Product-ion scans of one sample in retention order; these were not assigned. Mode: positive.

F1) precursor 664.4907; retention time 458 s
608.391 : 100 / 607.392 : 11 / 552.330 : 71 / 551.326 : 21 / 550.611 : 3 / 496.269 : 86 / 495.264 : 29 / 440.209 : 23 / 439.206 : 11 / 384.146 : 6 /
383.139 : 4 / 328.080 : 3 / 327.079 : 3

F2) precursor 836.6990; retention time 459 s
833.994 : 4 / 813.683 : 6 / 795.671 : 2 / 777.595 : 100 / 776.594 : 8 / 653.602 : 55 / 652.599 : 10 / 631.635 : 2 / 184.074 : 18 / 125.002 : 2

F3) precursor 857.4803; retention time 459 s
857.480 : 100 / 836.709 : 9 / 836.669 : 21 / 777.603 : 33 / 777.580 : 20 / 653.605 : 64 / 652.600 : 8 / 195.036 : 97 / 116.969 : 5

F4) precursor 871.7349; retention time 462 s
871.731 : 10 / 813.682 : 100 / 812.566 : 7 / 688.576 : 3 / 184.073 : 24

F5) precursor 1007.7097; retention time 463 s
1007.712 : 25 / 813.682 : 100 / 184.073 : 16

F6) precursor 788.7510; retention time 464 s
786.170 : 6 / 770.659 : 6 / 185.077 : 21 / 184.074 : 100 / 125.000 : 4

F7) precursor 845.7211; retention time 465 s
787.663 : 100 / 787.602 : 6 / 184.073 : 22

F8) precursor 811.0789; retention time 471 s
811.077 : 2 / 807.710 : 7 / 792.668 : 89 / 751.559 : 5 / 751.518 : 2 / 648.642 : 6 / 648.627 : 2 / 630.622 : 62 / 628.613 : 2 / 627.596 : 11 /
618.617 : 8 / 617.176 : 21 / 614.631 : 4 / 612.607 : 15 / 600.601 : 8 / 282.273 : 12 / 264.269 : 38 / 184.075 : 100 / 125.000 : 3

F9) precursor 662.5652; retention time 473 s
645.542 : 48 / 644.625 : 4 / 644.594 : 3 / 644.571 : 10 / 627.535 : 100 / 529.421 : 5 / 389.303 : 12 / 365.303 : 9 / 363.291 : 37 / 339.287 : 74 /
337.305 : 7 / 337.275 : 39 / 313.278 : 8 / 271.243 : 5 / 262.255 : 4 / 184.073 : 5

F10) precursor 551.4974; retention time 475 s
551.503 : 100 / 203.142 : 4

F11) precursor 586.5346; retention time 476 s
551.502 : 100 / 313.291 : 8 / 313.272 : 44

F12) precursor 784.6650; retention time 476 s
784.670 : 48 / 782.187 : 4 / 766.654 : 100 / 764.215 : 2 / 725.497 : 2 / 643.602 : 9 / 622.618 : 9 / 604.599 : 55 / 601.530 : 3 / 588.612 : 3 /
586.589 : 14 / 574.587 : 4 / 282.282 : 2 / 264.268 : 19 / 236.236 : 9 / 219.174 : 3 / 184.074 : 48

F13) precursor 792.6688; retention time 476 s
792.671 : 100 / 651.543 : 1 / 630.619 : 2 / 614.623 : 3 / 612.610 : 7 / 612.584 : 1 / 607.569 : 1 / 607.542 : 1 / 600.612 : 2 / 444.339 : 1 /
282.275 : 2 / 264.270 : 18 / 252.272 : 1 / 187.082 : 1 / 186.080 : 1 / 185.072 : 1 / 184.072 : 6

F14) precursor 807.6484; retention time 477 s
805.172 : 4 / 805.082 : 3 / 748.618 : 100 / 748.554 : 4 / 748.490 : 3 / 666.588 : 7 / 624.628 : 42 / 624.515 : 8 / 600.623 : 3 / 594.622 : 13 /
484.282 : 4 / 447.351 : 4 / 421.327 : 4 / 388.287 : 4 / 362.284 : 5 / 361.279 : 3 / 359.261 : 3 / 185.076 : 7 / 184.073 : 31

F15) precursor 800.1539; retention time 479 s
617.528 : 17 / 617.511 : 100 / 617.489 : 42 / 606.077 : 8 / 412.048 : 14 / 411.051 : 7 / 217.021 : 8 / 184.074 : 82

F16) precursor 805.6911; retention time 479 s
805.695 : 100 / 803.113 : 1 / 787.689 : 2 / 785.672 : 1 / 762.543 : 2 / 746.496 : 1 / 622.481 : 2 / 188.082 : 1 / 187.084 : 2 / 186.078 : 8 /
185.078 : 8 / 184.073 : 16 / 86.114 : 1

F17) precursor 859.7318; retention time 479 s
823.663 : 22 / 801.682 : 100 / 800.535 : 7 / 783.653 : 2 / 764.641 : 3 / 764.596 : 46 / 640.600 : 55 / 186.083 : 2 / 184.073 : 25 / 146.983 : 4

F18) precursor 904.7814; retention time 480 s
904.781 : 100 / 886.564 : 3 / 874.643 : 2 / 845.608 : 1 / 844.577 : 1 / 823.651 : 2 / 764.603 : 1 / 186.083 : 1 / 185.076 : 2 / 184.073 : 19 /
124.996 : 2 / 104.109 : 4

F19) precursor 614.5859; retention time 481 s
597.530 : 7 / 579.524 : 100 / 578.514 : 3 / 577.520 : 4 / 341.295 : 13 / 340.293 : 14 / 339.289 : 7 / 315.276 : 10 / 314.275 : 13 / 313.273 : 9

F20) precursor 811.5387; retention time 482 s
811.542 : 45 / 793.674 : 31 / 752.585 : 7 / 752.523 : 2 / 737.538 : 2 / 631.623 : 9 / 630.614 : 3 / 628.607 : 10 / 628.540 : 3 / 617.570 : 17 /
617.509 : 100 / 617.176 : 17 / 616.560 : 2 / 615.595 : 2 / 613.616 : 7 / 280.254 : 3 / 262.254 : 7 / 217.018 : 40 / 185.075 : 5 / 184.073 : 37

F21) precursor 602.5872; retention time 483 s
602.583 : 100 / 600.664 : 3 / 584.590 : 3 / 584.571 : 9 / 572.577 : 3 / 280.265 : 3 / 264.269 : 9 / 262.252 : 20 / 254.247 : 3 / 250.252 : 2 /
236.236 : 25 / 224.234 : 4

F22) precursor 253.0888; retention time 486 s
253.090 : 7 / 195.036 : 100 / 152.988 : 3 / 134.979 : 7 / 116.969 : 76 / 114.952 : 3 / 88.940 : 3 / 59.064 : 47 / 58.895 : 2

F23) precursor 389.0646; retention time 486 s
389.065 : 5 / 371.054 : 18 / 195.037 : 100 / 152.989 : 2 / 134.978 : 4 / 116.969 : 37

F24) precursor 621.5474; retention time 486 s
621.540 : 61 / 605.865 : 3 / 603.591 : 100 / 603.536 : 67 / 602.605 : 3 / 602.575 : 3 / 585.578 : 6 / 556.266 : 6 / 524.370 : 3 / 524.347 : 15 /
509.177 : 4 / 427.013 : 6 / 341.328 : 2 / 341.299 : 3 / 339.289 : 35 / 324.910 : 3 / 281.280 : 2 / 281.267 : 3 / 280.259 : 6 / 265.252 : 8 /
263.256 : 26 / 262.252 : 25 / 135.119 : 3

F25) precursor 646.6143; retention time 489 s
646.617 : 36 / 628.631 : 10 / 628.600 : 100 / 610.609 : 4 / 610.581 : 7 / 598.571 : 4 / 593.570 : 2 / 282.281 : 4 / 280.262 : 5 / 264.268 : 22 /
262.253 : 22

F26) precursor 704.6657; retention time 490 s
704.672 : 100 / 184.074 : 67 / 59.064 : 6

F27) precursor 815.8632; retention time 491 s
813.117 : 13 / 797.687 : 17 / 184.855 : 5 / 184.074 : 100 / 125.000 : 7 / 86.099 : 3

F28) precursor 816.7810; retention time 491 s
814.112 : 10 / 798.691 : 11 / 185.076 : 29 / 184.074 : 100 / 125.001 : 5

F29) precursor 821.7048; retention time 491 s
821.705 : 100 / 819.100 : 1 / 816.696 : 7 / 798.672 : 4 / 762.632 : 30 / 638.636 : 10 / 615.622 : 2 / 614.620 : 2 / 608.652 : 1 / 608.623 : 2 /
185.077 : 8 / 184.074 : 26 / 125.001 : 2

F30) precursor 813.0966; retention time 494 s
813.093 : 47 / 795.057 : 23 / 633.625 : 10 / 632.656 : 47 / 619.012 : 100 / 265.269 : 3 / 264.271 : 24 / 185.077 : 3 / 184.075 : 22

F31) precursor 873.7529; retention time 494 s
873.748 : 11 / 815.698 : 100 / 814.583 : 4 / 813.132 : 3 / 184.073 : 22

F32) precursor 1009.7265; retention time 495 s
1009.733 : 31 / 878.688 : 2 / 815.700 : 100 / 184.074 : 18

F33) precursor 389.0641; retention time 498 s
389.067 : 6 / 371.054 : 17 / 195.036 : 100 / 152.989 : 2 / 134.979 : 5 / 116.969 : 35

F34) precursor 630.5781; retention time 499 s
630.575 : 100 / 533.355 : 1 / 266.283 : 4 / 264.271 : 2 / 262.253 : 4 / 195.037 : 3

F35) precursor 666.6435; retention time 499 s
649.588 : 4 / 649.553 : 6 / 648.671 : 4 / 648.626 : 100 / 646.621 : 11 / 631.570 : 32 / 631.552 : 40 / 630.616 : 4 / 395.348 : 9 / 369.353 : 6 /
337.270 : 11 / 300.292 : 15 / 262.254 : 2 / 59.076 : 2 / 59.065 : 8

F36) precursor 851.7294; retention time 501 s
849.000 : 4 / 792.626 : 100 / 668.632 : 49 / 657.602 : 4 / 184.074 : 2

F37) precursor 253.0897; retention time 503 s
253.089 : 10 / 195.037 : 100 / 152.989 : 2 / 134.978 : 6 / 116.969 : 75 / 114.953 : 3 / 88.938 : 3 / 59.064 : 41

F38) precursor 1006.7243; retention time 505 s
1006.714 : 100 / 989.783 : 9 / 947.669 : 1 / 946.645 : 5 / 946.521 : 3 / 900.688 : 2 / 870.698 : 2 / 863.690 : 2 / 852.694 : 2 / 851.687 : 5 /
836.721 : 1 / 812.672 : 9 / 812.632 : 1 / 812.612 : 11 / 794.679 : 6 / 793.634 : 1 / 720.530 : 2 / 669.528 : 1 / 669.500 : 1 / 627.551 : 2 /
627.530 : 4 / 361.276 : 2 / 310.307 : 2 / 282.281 : 11 / 280.264 : 1 / 195.035 : 14 / 184.070 : 3 / 134.979 : 1

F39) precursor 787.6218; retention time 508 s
785.144 : 3 / 785.110 : 4 / 769.676 : 2 / 769.639 : 6 / 646.649 : 41 / 644.606 : 6 / 628.639 : 8 / 185.075 : 6 / 184.073 : 100 / 140.068 : 3 /
125.000 : 3

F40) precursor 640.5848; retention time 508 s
640.592 : 13 / 623.541 : 3 / 605.548 : 100 / 429.373 : 8 / 367.327 : 10 / 341.332 : 3 / 341.305 : 35 / 340.244 : 3 / 339.287 : 37 / 264.266 : 2 /
195.036 : 11 / 165.089 : 5

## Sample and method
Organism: Homo sapiens
This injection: material: plasma; method: QTOF positive mode
Study: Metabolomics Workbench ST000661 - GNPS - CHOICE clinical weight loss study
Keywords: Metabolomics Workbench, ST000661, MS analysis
